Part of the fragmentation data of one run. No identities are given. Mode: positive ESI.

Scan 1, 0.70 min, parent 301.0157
(107.0605, 8)
(108.0677, 22)
(127.0506, 3)
(146.0716, 2)
(158.0669, 3)
(159.0777, 4)
(160.0837, 2)
(166.0943, 2)
(169.0623, 7)
(170.0688, 5)
(184.0733, 3)
(185.0817, 49)
(185.1633, 2)
(186.0889, 100)
(187.0919, 14)
(204.0329, 13)
(205.0352, 3)
(206.0284, 5)
(219.0429, 6)
(221.0587, 59)
(222.0619, 9)
(223.0567, 17)

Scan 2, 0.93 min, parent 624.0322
(393.9697, 3)
(413.9731, 2)
(455.9876, 3)
(475.9929, 3)
(477.9889, 6)
(540.0036, 14)
(558.0162, 4)
(622.0291, 100)
(624.0344, 3)

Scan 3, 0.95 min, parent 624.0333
(393.9696, 3)
(415.9710, 2)
(475.9935, 3)
(477.9884, 5)
(540.0050, 14)
(541.0070, 2)
(558.0159, 3)
(622.0287, 100)

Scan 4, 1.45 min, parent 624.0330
(351.9587, 2)
(393.9694, 5)
(413.9745, 2)
(415.9715, 3)
(455.9883, 3)
(475.9935, 4)
(477.9887, 7)
(540.0051, 16)
(541.0103, 2)
(558.0145, 5)
(622.0289, 100)
(624.0334, 3)

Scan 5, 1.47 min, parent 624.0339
(393.9700, 3)
(413.9759, 3)
(455.9849, 3)
(475.9930, 4)
(477.9892, 4)
(540.0053, 13)
(558.0146, 4)
(622.0290, 100)
(624.0311, 3)

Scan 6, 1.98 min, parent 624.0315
(393.9698, 3)
(413.9744, 3)
(455.9878, 3)
(475.9928, 4)
(477.9894, 6)
(540.0053, 13)
(541.0073, 2)
(558.0168, 6)
(622.0291, 100)
(624.0317, 2)

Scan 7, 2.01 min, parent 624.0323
(331.9551, 2)
(393.9682, 5)
(413.9761, 3)
(415.9719, 2)
(455.9897, 3)
(475.9935, 4)
(477.9874, 6)
(540.0056, 16)
(541.0076, 3)
(558.0156, 6)
(622.0292, 100)
(624.0307, 2)

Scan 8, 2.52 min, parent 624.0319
(331.9550, 2)
(351.9595, 2)
(393.9685, 5)
(413.9766, 3)
(455.9875, 3)
(475.9930, 3)
(477.9878, 6)
(540.0049, 12)
(541.0065, 3)
(558.0149, 4)
(622.0290, 100)
(624.0367, 2)

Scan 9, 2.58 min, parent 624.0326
(331.9518, 3)
(393.9695, 4)
(413.9741, 2)
(455.9865, 3)
(475.9943, 3)
(477.9901, 4)
(540.0052, 14)
(558.0138, 5)
(622.0290, 100)
(624.0333, 3)

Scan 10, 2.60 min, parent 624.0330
(331.9542, 3)
(393.9685, 5)
(415.9719, 2)
(455.9861, 3)
(475.9926, 5)
(477.9900, 6)
(540.0058, 14)
(541.0085, 2)
(558.0154, 4)
(622.0291, 100)
(624.0294, 3)

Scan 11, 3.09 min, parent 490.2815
(129.0627, 18)
(129.1013, 23)
(143.1175, 100)
(157.0961, 21)
(171.1120, 31)
(181.0987, 18)
(183.1111, 23)
(187.1022, 21)
(187.1434, 35)
(197.1263, 45)
(201.1280, 20)
(215.1386, 26)
(216.1208, 21)
(227.1390, 18)
(230.1402, 23)
(231.0986, 22)
(243.1405, 21)
(244.1287, 21)
(254.1481, 41)
(263.1800, 19)
(302.1606, 21)
(339.2342, 20)

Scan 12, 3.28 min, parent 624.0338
(331.9532, 3)
(351.9594, 2)
(393.9697, 3)
(415.9720, 3)
(455.9881, 4)
(475.9949, 3)
(477.9879, 7)
(540.0056, 13)
(558.0154, 5)
(622.0292, 100)
(624.0320, 2)

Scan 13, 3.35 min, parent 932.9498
(155.0824, 28)
(169.1343, 38)
(198.1322, 16)
(226.1179, 20)
(268.1289, 21)
(297.1949, 75)
(317.1484, 18)
(325.1859, 38)
(364.1865, 18)
(414.1973, 100)
(415.2075, 21)
(438.2014, 17)
(535.2610, 18)
(536.2438, 17)
(584.2653, 24)
(585.2776, 23)
(592.2784, 22)
(649.3231, 19)
(681.3179, 55)
(682.3257, 16)
(851.3850, 17)
(916.4456, 20)

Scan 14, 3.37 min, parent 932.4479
(169.1358, 25)
(197.1274, 28)
(226.1189, 13)
(268.1320, 19)
(282.1462, 13)
(297.1887, 31)
(298.1951, 21)
(317.1431, 12)
(325.1837, 41)
(382.2082, 22)
(414.1974, 100)
(415.2013, 22)
(479.2691, 14)
(491.2589, 11)
(535.2561, 14)
(584.2637, 28)
(592.3081, 14)
(649.3300, 16)
(681.3116, 31)
(682.3285, 12)
(683.3354, 12)
(916.4376, 14)

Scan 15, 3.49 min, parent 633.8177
(110.0703, 34)
(136.0809, 31)
(147.0761, 15)
(159.0759, 48)
(167.0805, 17)
(181.0878, 16)
(185.1266, 21)
(187.0681, 37)
(187.1068, 100)
(201.1256, 22)
(205.0964, 16)
(225.1348, 24)
(235.1119, 16)
(243.1078, 17)
(243.1349, 22)
(270.1586, 15)
(300.1526, 22)
(317.1166, 15)
(353.0969, 16)
(355.1790, 16)
(371.1818, 19)
(468.2585, 20)

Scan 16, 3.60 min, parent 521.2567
(95.0635, 12)
(112.0780, 11)
(119.0215, 13)
(120.0796, 20)
(126.0553, 13)
(129.1004, 15)
(134.0978, 12)
(136.0764, 18)
(144.0771, 16)
(147.0844, 13)
(150.0291, 11)
(156.0089, 36)
(163.0431, 11)
(185.0916, 16)
(187.1423, 22)
(229.1550, 15)
(247.1443, 15)
(329.7082, 11)
(381.6578, 12)
(491.1745, 12)
(519.2310, 15)
(521.2567, 100)

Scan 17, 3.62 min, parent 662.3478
(129.1001, 19)
(156.0095, 43)
(185.1284, 18)
(200.1379, 56)
(201.1266, 20)
(211.1078, 36)
(228.1331, 51)
(243.1297, 23)
(258.1110, 19)
(267.1432, 19)
(279.1325, 100)
(280.1343, 28)
(285.0207, 38)
(285.1533, 79)
(287.0182, 24)
(318.1554, 22)
(339.2009, 60)
(356.2259, 35)
(359.0901, 21)
(366.2162, 32)
(384.2220, 32)
(435.2568, 21)

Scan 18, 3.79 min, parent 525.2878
(102.0548, 14)
(110.0746, 13)
(120.0827, 12)
(121.0841, 12)
(123.0408, 17)
(129.1000, 11)
(155.1163, 18)
(171.1168, 16)
(185.0143, 10)
(189.1302, 11)
(200.1393, 17)
(201.1220, 20)
(205.0920, 12)
(221.0243, 11)
(229.1524, 13)
(230.0858, 11)
(244.1036, 11)
(247.1515, 10)
(249.1185, 11)
(267.0506, 11)
(319.0618, 13)
(525.2886, 100)

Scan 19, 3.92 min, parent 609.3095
(120.0814, 35)
(129.1007, 21)
(148.0733, 23)
(159.0826, 16)
(175.0895, 16)
(187.1046, 25)
(187.1481, 27)
(231.1709, 18)
(235.1094, 22)
(242.1496, 16)
(243.1511, 17)
(245.1264, 21)
(249.1606, 22)
(302.1478, 21)
(348.1614, 23)
(380.1335, 17)
(400.0839, 16)
(488.2040, 21)
(508.1832, 16)
(568.2990, 17)
(607.2802, 19)
(609.3087, 100)

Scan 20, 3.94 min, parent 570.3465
(102.0561, 7)
(120.0808, 13)
(156.0789, 12)
(181.0493, 9)
(185.1646, 25)
(187.1069, 21)
(213.1577, 30)
(214.1638, 18)
(215.1364, 12)
(225.0884, 7)
(229.1524, 12)
(245.1115, 100)
(246.1143, 12)
(247.1575, 8)
(263.1057, 7)
(270.1536, 7)
(276.1385, 7)
(289.0529, 7)
(316.0969, 10)
(326.2413, 8)
(359.1925, 7)
(382.1981, 7)

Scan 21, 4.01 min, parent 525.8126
(120.0794, 41)
(129.1018, 29)
(136.0750, 31)
(173.1272, 99)
(199.0729, 20)
(199.1076, 51)
(201.1225, 22)
(217.0808, 24)
(227.1020, 92)
(228.1047, 41)
(229.1067, 19)
(229.1535, 100)
(230.1588, 41)
(254.1463, 18)
(270.1162, 19)
(326.1726, 24)
(327.1683, 22)
(360.2086, 19)
(397.2450, 49)
(425.7538, 51)
(426.2569, 24)
(454.2611, 31)

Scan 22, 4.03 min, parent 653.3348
(110.0712, 4)
(120.0815, 7)
(148.0878, 4)
(175.0642, 4)
(182.0774, 4)
(199.1050, 6)
(204.1273, 6)
(226.2351, 4)
(245.1950, 4)
(255.0879, 4)
(284.0867, 4)
(369.1268, 5)
(391.1411, 4)
(418.8669, 5)
(427.2240, 4)
(448.6654, 4)
(462.3935, 4)
(525.0712, 4)
(605.7142, 4)
(609.6292, 5)
(622.0185, 5)
(653.3338, 100)

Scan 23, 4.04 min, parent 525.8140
(120.0814, 21)
(136.0745, 37)
(139.0433, 18)
(155.1163, 19)
(169.0952, 18)
(173.1274, 48)
(186.0858, 25)
(199.1049, 23)
(201.1228, 19)
(227.1012, 50)
(229.1516, 100)
(229.1822, 26)
(249.1543, 19)
(254.1500, 19)
(262.1665, 19)
(267.1537, 18)
(297.1923, 22)
(325.1827, 19)
(326.1683, 18)
(397.2372, 24)
(425.7556, 22)
(426.7526, 18)

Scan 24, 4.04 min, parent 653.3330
(120.0789, 11)
(145.0556, 6)
(159.0926, 7)
(170.1053, 6)
(171.0789, 7)
(181.0477, 7)
(199.1806, 7)
(200.1412, 7)
(201.1208, 8)
(215.1349, 28)
(224.0042, 7)
(306.1470, 6)
(391.4792, 7)
(421.1135, 7)
(422.2623, 6)
(427.2142, 12)
(428.2155, 7)
(459.1080, 6)
(533.1730, 7)
(612.3166, 6)
(646.2960, 7)
(653.3347, 100)

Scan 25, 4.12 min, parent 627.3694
(120.0789, 10)
(129.0683, 8)
(143.1180, 15)
(171.1127, 69)
(215.1391, 9)
(217.1151, 7)
(225.1585, 31)
(229.1646, 7)
(242.1849, 11)
(245.1125, 100)
(246.1149, 12)
(247.1182, 11)
(270.1797, 93)
(271.1835, 29)
(311.0777, 7)
(345.1860, 9)
(355.2658, 9)
(358.1939, 16)
(367.2046, 9)
(383.2664, 18)
(577.2522, 8)
(624.0428, 18)

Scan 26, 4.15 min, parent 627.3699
(120.0794, 11)
(129.1000, 8)
(143.1170, 35)
(155.0779, 11)
(156.0759, 8)
(165.1003, 7)
(171.1116, 53)
(185.1638, 10)
(199.0769, 8)
(225.1606, 16)
(229.1143, 7)
(229.1583, 10)
(245.1128, 100)
(246.1160, 10)
(268.1595, 8)
(270.1785, 73)
(271.1841, 25)
(284.0984, 7)
(295.1063, 10)
(354.1735, 9)
(355.2622, 8)
(624.0306, 15)

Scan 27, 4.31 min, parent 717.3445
(128.0700, 17)
(134.0590, 30)
(136.0753, 24)
(151.0842, 32)
(154.0848, 25)
(177.0643, 20)
(177.1016, 100)
(178.0852, 19)
(195.0753, 33)
(196.0977, 34)
(201.1240, 17)
(221.0923, 28)
(229.1542, 17)
(231.1317, 26)
(257.1098, 39)
(275.1250, 61)
(284.1573, 30)
(328.1501, 48)
(329.1517, 23)
(346.1614, 42)
(347.1555, 29)
(440.1403, 29)

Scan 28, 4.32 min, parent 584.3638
(104.0518, 18)
(120.0801, 20)
(129.1013, 28)
(164.0701, 17)
(171.1517, 17)
(180.0975, 38)
(181.0976, 22)
(187.1019, 21)
(192.1035, 18)
(199.1805, 43)
(227.1795, 20)
(229.1547, 100)
(229.2016, 22)
(244.1341, 17)
(260.1959, 29)
(284.1972, 22)
(289.1615, 16)
(418.2202, 20)
(437.2030, 17)
(440.2048, 17)
(465.2259, 23)
(486.1920, 18)

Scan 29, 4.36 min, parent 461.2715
(101.0693, 9)
(110.0711, 35)
(120.0792, 14)
(127.0371, 14)
(129.1013, 11)
(130.0651, 11)
(137.0601, 12)
(147.1098, 12)
(159.0900, 12)
(166.1261, 11)
(177.0509, 12)
(180.1039, 13)
(181.0573, 9)
(187.1440, 46)
(215.1378, 29)
(221.0809, 100)
(235.1409, 11)
(288.1635, 9)
(316.1359, 9)
(323.0760, 10)
(369.1344, 11)
(423.2147, 9)

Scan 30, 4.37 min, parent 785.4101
(91.0335, 16)
(136.0784, 21)
(152.0912, 14)
(183.0243, 15)
(183.1480, 15)
(200.1345, 16)
(213.0827, 13)
(220.0974, 14)
(229.1539, 18)
(246.0846, 14)
(251.1350, 16)
(268.1335, 17)
(278.1461, 13)
(332.1204, 14)
(416.2592, 14)
(426.3077, 13)
(549.7452, 15)
(555.1882, 15)
(558.2696, 16)
(594.1657, 18)
(734.0117, 14)
(785.4131, 100)

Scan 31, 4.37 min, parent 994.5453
(120.0844, 11)
(138.0513, 16)
(195.1103, 11)
(227.1796, 12)
(261.0784, 10)
(278.0688, 11)
(318.1855, 12)
(389.1741, 10)
(449.2129, 10)
(522.1919, 10)
(553.2556, 14)
(574.2648, 14)
(619.7269, 10)
(656.1368, 11)
(671.3245, 11)
(672.3330, 16)
(684.2886, 11)
(768.3759, 100)
(768.4850, 12)
(769.3884, 26)
(866.2905, 14)
(994.5421, 20)

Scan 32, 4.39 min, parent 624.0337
(393.9694, 3)
(413.9773, 2)
(455.9850, 2)
(475.9917, 3)
(477.9878, 4)
(540.0059, 11)
(558.0147, 4)
(622.0286, 100)
(624.0318, 4)

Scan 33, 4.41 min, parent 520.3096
(129.1031, 33)
(140.0781, 19)
(143.1182, 100)
(147.1137, 34)
(162.0523, 19)
(171.1120, 87)
(180.0986, 25)
(183.1485, 24)
(199.1089, 28)
(204.1363, 23)
(211.1401, 21)
(227.1022, 75)
(228.1044, 32)
(244.1270, 22)
(270.1787, 47)
(283.1373, 20)
(301.1495, 23)
(318.1772, 50)
(329.1721, 20)
(341.1512, 28)
(414.2325, 26)
(517.2092, 20)

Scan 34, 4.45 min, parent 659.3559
(129.0993, 34)
(157.0615, 39)
(173.1276, 33)
(181.0946, 26)
(215.1417, 36)
(224.0786, 28)
(226.1587, 22)
(228.1333, 26)
(229.1547, 100)
(230.1578, 44)
(244.0943, 29)
(245.1298, 26)
(246.1103, 50)
(313.1873, 29)
(331.0831, 24)
(333.1335, 32)
(373.1468, 24)
(427.7397, 26)
(455.1217, 23)
(493.2856, 36)
(493.7947, 26)
(598.3154, 29)

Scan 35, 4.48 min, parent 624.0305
(331.9513, 3)
(343.0814, 2)
(393.9695, 4)
(455.9850, 4)
(475.9905, 4)
(477.9878, 6)
(540.0042, 15)
(558.0165, 5)
(622.0288, 100)
(624.0305, 4)

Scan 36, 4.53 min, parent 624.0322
(393.9689, 3)
(413.9768, 3)
(455.9861, 3)
(475.9934, 3)
(477.9880, 6)
(540.0063, 15)
(541.0071, 2)
(558.0150, 5)
(622.0287, 100)

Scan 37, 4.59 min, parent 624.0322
(373.9631, 2)
(393.9684, 3)
(455.9900, 4)
(475.9930, 3)
(477.9889, 7)
(540.0068, 14)
(558.0165, 5)
(622.0287, 100)
(624.0313, 2)

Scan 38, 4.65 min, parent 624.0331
(393.9718, 2)
(413.9775, 3)
(415.9740, 2)
(455.9875, 4)
(475.9927, 3)
(477.9884, 6)
(540.0048, 17)
(541.0131, 2)
(558.0137, 5)
(622.0289, 100)
(624.0331, 2)

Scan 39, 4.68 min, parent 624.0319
(331.9565, 2)
(393.9699, 5)
(413.9767, 3)
(415.9737, 2)
(455.9846, 4)
(475.9937, 4)
(477.9888, 7)
(540.0048, 15)
(541.0061, 3)
(558.0155, 4)
(622.0291, 100)
(624.0311, 2)

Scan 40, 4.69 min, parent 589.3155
(108.0763, 27)
(120.0802, 31)
(133.0894, 25)
(136.0758, 47)
(156.0791, 21)
(169.0940, 24)
(187.1432, 35)
(193.0982, 25)
(199.1025, 26)
(201.1248, 25)
(212.1031, 26)
(215.1311, 26)
(217.1155, 20)
(347.1609, 23)
(348.1133, 21)
(361.2165, 20)
(362.2241, 25)
(418.2121, 20)
(505.1766, 29)
(586.8056, 36)
(587.8113, 27)
(589.3116, 100)

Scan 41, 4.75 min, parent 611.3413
(116.0736, 62)
(120.0851, 64)
(126.0868, 56)
(133.0889, 73)
(136.0751, 75)
(147.1098, 43)
(159.0927, 46)
(180.1015, 55)
(182.0790, 58)
(201.1227, 50)
(247.1380, 70)
(284.1019, 49)
(344.1724, 50)
(385.1808, 56)
(421.2380, 42)
(437.1367, 49)
(507.3728, 44)
(532.2849, 67)
(566.2945, 50)
(608.3135, 92)
(608.8146, 100)
(609.3304, 89)

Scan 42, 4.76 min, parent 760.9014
(129.0982, 31)
(173.0896, 46)
(181.0473, 30)
(189.0892, 25)
(201.1229, 100)
(202.1288, 22)
(219.1330, 49)
(229.1150, 26)
(229.1453, 19)
(259.0898, 19)
(259.1548, 18)
(272.1597, 20)
(300.1612, 19)
(330.1743, 22)
(344.1497, 50)
(354.1772, 23)
(427.1746, 22)
(516.2285, 20)
(587.2750, 20)
(616.3096, 20)
(702.3607, 20)
(716.4009, 22)

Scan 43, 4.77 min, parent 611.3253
(129.1033, 18)
(133.0865, 17)
(147.0446, 13)
(180.1039, 19)
(229.1181, 14)
(291.1674, 14)
(292.1553, 16)
(305.1572, 12)
(324.1879, 13)
(343.1663, 27)
(344.1713, 31)
(345.1714, 17)
(349.1762, 12)
(393.2035, 12)
(469.2502, 20)
(484.2448, 20)
(529.3381, 14)
(566.2963, 12)
(592.3209, 12)
(608.3218, 20)
(608.8165, 24)
(611.3221, 100)

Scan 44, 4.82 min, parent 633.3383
(127.0821, 11)
(129.0986, 23)
(130.0683, 11)
(136.0733, 12)
(165.0544, 15)
(182.1567, 10)
(235.1074, 16)
(314.1797, 10)
(327.1238, 9)
(343.0842, 12)
(343.1649, 100)
(344.1728, 10)
(387.2017, 10)
(432.1927, 10)
(438.2288, 10)
(466.2296, 10)
(467.2332, 9)
(630.3381, 17)
(630.8328, 18)
(631.3394, 25)
(631.8290, 10)
(633.3398, 57)

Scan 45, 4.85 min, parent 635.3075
(129.0997, 7)
(137.0589, 4)
(143.1181, 5)
(159.0946, 7)
(201.1233, 8)
(215.1366, 8)
(229.1575, 6)
(230.1745, 5)
(245.1139, 5)
(331.0821, 4)
(339.1631, 5)
(343.1639, 100)
(344.1684, 17)
(345.1740, 6)
(401.9905, 5)
(409.2806, 6)
(466.2372, 7)
(510.2246, 9)
(511.2261, 9)
(631.8293, 6)
(633.3342, 27)
(635.3046, 16)

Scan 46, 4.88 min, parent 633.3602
(100.0042, 16)
(120.0820, 24)
(129.1013, 28)
(151.0364, 21)
(175.1197, 24)
(188.1055, 21)
(229.1523, 25)
(243.0643, 15)
(243.1263, 17)
(245.1295, 21)
(307.0867, 16)
(343.1634, 100)
(344.1715, 26)
(349.2341, 18)
(384.1201, 16)
(412.0479, 16)
(466.1365, 16)
(466.2267, 23)
(482.2531, 22)
(532.2829, 16)
(562.6880, 16)
(630.8324, 30)

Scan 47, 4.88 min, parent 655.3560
(120.0776, 22)
(129.1019, 17)
(133.0839, 28)
(134.0081, 17)
(136.0750, 26)
(137.0255, 21)
(201.1205, 16)
(225.1244, 17)
(263.1396, 16)
(287.0830, 16)
(296.1348, 17)
(326.1916, 22)
(328.1835, 18)
(335.2174, 16)
(351.0939, 22)
(370.1641, 19)
(419.2369, 17)
(569.3228, 19)
(601.2680, 16)
(652.3419, 29)
(653.3398, 23)
(655.3514, 100)

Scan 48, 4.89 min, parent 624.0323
(289.9417, 2)
(331.9543, 3)
(393.9721, 3)
(413.9787, 3)
(415.9716, 3)
(455.9867, 4)
(475.9938, 3)
(477.9890, 6)
(540.0058, 17)
(558.0137, 4)
(622.0287, 100)
(624.0339, 3)

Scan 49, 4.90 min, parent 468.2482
(49.0224, 8)
(120.0801, 8)
(131.0992, 8)
(133.1100, 8)
(149.1006, 8)
(159.0901, 10)
(206.2071, 8)
(215.9794, 7)
(244.1067, 8)
(272.0882, 9)
(275.1111, 8)
(285.1571, 20)
(286.1633, 9)
(312.1125, 11)
(322.1582, 10)
(337.2066, 12)
(343.1602, 26)
(344.1713, 100)
(345.1756, 21)
(350.1671, 8)
(466.2903, 31)
(468.2465, 21)

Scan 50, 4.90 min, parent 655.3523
(120.0821, 16)
(136.0778, 17)
(215.1416, 14)
(217.1377, 12)
(227.1098, 16)
(229.1516, 17)
(261.1620, 14)
(272.1551, 17)
(305.1567, 14)
(306.1434, 16)
(307.1250, 13)
(350.1671, 16)
(376.9893, 16)
(385.1259, 14)
(393.2126, 15)
(436.1727, 16)
(437.2284, 19)
(577.0608, 15)
(625.4948, 13)
(652.3507, 26)
(653.3513, 26)
(655.3511, 100)

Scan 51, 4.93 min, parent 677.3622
(101.0745, 15)
(129.1036, 14)
(133.0832, 20)
(159.1126, 13)
(181.0449, 15)
(187.1053, 17)
(201.1085, 13)
(215.1078, 16)
(217.1064, 17)
(229.1494, 16)
(233.1272, 15)
(259.1114, 15)
(263.1023, 14)
(302.1528, 20)
(326.1075, 15)
(350.1363, 21)
(437.2329, 14)
(449.1971, 18)
(674.3577, 36)
(674.8589, 31)
(675.3558, 34)
(677.3582, 100)

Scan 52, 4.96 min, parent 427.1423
(120.0823, 23)
(159.0101, 16)
(159.1152, 18)
(175.0256, 13)
(180.1008, 13)
(190.0087, 12)
(215.0349, 31)
(223.0532, 15)
(233.0492, 75)
(234.0511, 16)
(251.0573, 100)
(252.0651, 19)
(267.0345, 14)
(269.0676, 44)
(298.1740, 13)
(325.1586, 13)
(338.2157, 13)
(339.1082, 12)
(343.1540, 13)
(344.1012, 12)
(348.1058, 12)
(425.3014, 14)

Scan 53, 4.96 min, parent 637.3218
(101.9156, 13)
(107.0496, 15)
(120.0837, 16)
(137.0604, 14)
(155.0792, 14)
(160.7970, 13)
(180.1046, 13)
(201.1258, 14)
(211.1170, 16)
(233.1633, 35)
(250.0273, 14)
(259.0908, 17)
(267.0372, 13)
(268.1434, 13)
(303.0802, 13)
(313.0931, 14)
(343.1648, 28)
(344.1724, 100)
(345.1762, 44)
(480.1319, 14)
(512.2319, 20)
(637.3172, 45)

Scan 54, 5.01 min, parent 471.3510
(107.0463, 19)
(110.0705, 21)
(156.0724, 25)
(166.0850, 29)
(180.1022, 35)
(182.0877, 47)
(196.1262, 19)
(199.1772, 52)
(204.1021, 19)
(227.1731, 48)
(245.1821, 27)
(246.0733, 23)
(249.1574, 18)
(264.2062, 18)
(303.1354, 29)
(303.1714, 21)
(343.1586, 18)
(344.1720, 31)
(345.1785, 100)
(346.1278, 95)
(347.1249, 18)
(469.3076, 18)

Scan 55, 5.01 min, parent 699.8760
(102.0581, 43)
(159.0901, 49)
(173.1275, 100)
(181.1093, 44)
(189.1247, 46)
(201.1140, 44)
(215.1377, 63)
(227.1987, 43)
(288.1531, 58)
(289.1528, 43)
(294.2246, 42)
(305.1842, 43)
(331.1357, 45)
(389.1913, 41)
(392.9907, 45)
(393.2092, 44)
(444.1671, 42)
(467.1370, 43)
(519.2614, 42)
(566.2535, 49)
(696.8710, 72)
(697.9096, 43)

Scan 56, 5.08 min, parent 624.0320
(331.9513, 4)
(393.9690, 4)
(413.9765, 2)
(415.9713, 2)
(455.9884, 4)
(475.9936, 4)
(477.9875, 5)
(540.0062, 16)
(541.0077, 3)
(558.0164, 5)
(622.0291, 100)
(624.0359, 2)

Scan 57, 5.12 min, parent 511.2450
(94.0662, 16)
(120.0808, 22)
(129.1017, 24)
(224.1025, 20)
(228.1031, 26)
(228.1286, 19)
(232.0755, 16)
(285.1011, 16)
(314.1367, 49)
(319.1925, 16)
(328.1508, 20)
(336.1135, 20)
(387.1622, 100)
(388.1726, 56)
(394.1543, 18)
(396.1893, 16)
(396.3250, 47)
(414.3354, 39)
(494.2917, 50)
(495.2334, 18)
(495.3007, 35)
(511.2447, 40)

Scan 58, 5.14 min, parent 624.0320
(331.9527, 3)
(393.9707, 3)
(413.9770, 3)
(415.9732, 3)
(455.9881, 3)
(475.9942, 5)
(477.9893, 5)
(540.0058, 16)
(558.0153, 4)
(622.0285, 100)
(624.0319, 4)

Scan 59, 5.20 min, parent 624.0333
(331.9537, 2)
(393.9715, 3)
(413.9742, 2)
(415.9691, 2)
(455.9874, 5)
(466.2332, 2)
(475.9945, 3)
(477.9887, 5)
(540.0045, 13)
(558.0152, 5)
(622.0286, 100)
(624.0327, 3)

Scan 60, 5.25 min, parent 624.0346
(331.9533, 2)
(393.9695, 3)
(413.9718, 3)
(455.9853, 3)
(475.9913, 4)
(477.9875, 8)
(540.0068, 14)
(541.0085, 2)
(558.0170, 5)
(622.0287, 100)
(624.0310, 3)

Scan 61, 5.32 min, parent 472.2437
(52.0833, 3)
(120.0792, 4)
(124.0744, 8)
(130.8539, 3)
(136.1112, 4)
(138.0923, 6)
(142.1212, 3)
(146.0605, 3)
(168.0655, 12)
(180.1015, 100)
(181.1036, 17)
(294.0815, 4)
(303.1676, 21)
(306.1384, 3)
(319.1826, 3)
(327.0071, 4)
(334.1666, 4)
(347.1597, 19)
(348.1575, 3)
(414.3347, 3)
(425.0691, 3)
(461.7354, 3)

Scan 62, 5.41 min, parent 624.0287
(331.9530, 3)
(351.9596, 2)
(393.9682, 3)
(413.9766, 3)
(415.9706, 2)
(455.9862, 3)
(475.9903, 5)
(477.9890, 6)
(540.0055, 10)
(541.0103, 2)
(558.0160, 3)
(622.0289, 100)
(624.0343, 3)

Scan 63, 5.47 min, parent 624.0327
(289.9430, 2)
(331.9524, 2)
(393.9693, 4)
(415.9711, 2)
(455.9876, 3)
(475.9955, 3)
(477.9891, 5)
(540.0061, 14)
(558.0174, 5)
(622.0295, 100)
(624.0333, 4)

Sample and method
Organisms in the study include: Homo sapiens, Rattus norvegicus
MS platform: maXis
Preparation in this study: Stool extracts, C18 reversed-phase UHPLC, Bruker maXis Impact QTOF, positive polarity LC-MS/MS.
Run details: material: stool; method: C18 RP-UHPLC, positive mode, Bruker maXis Impact
Study: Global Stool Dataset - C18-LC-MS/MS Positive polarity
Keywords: Stool
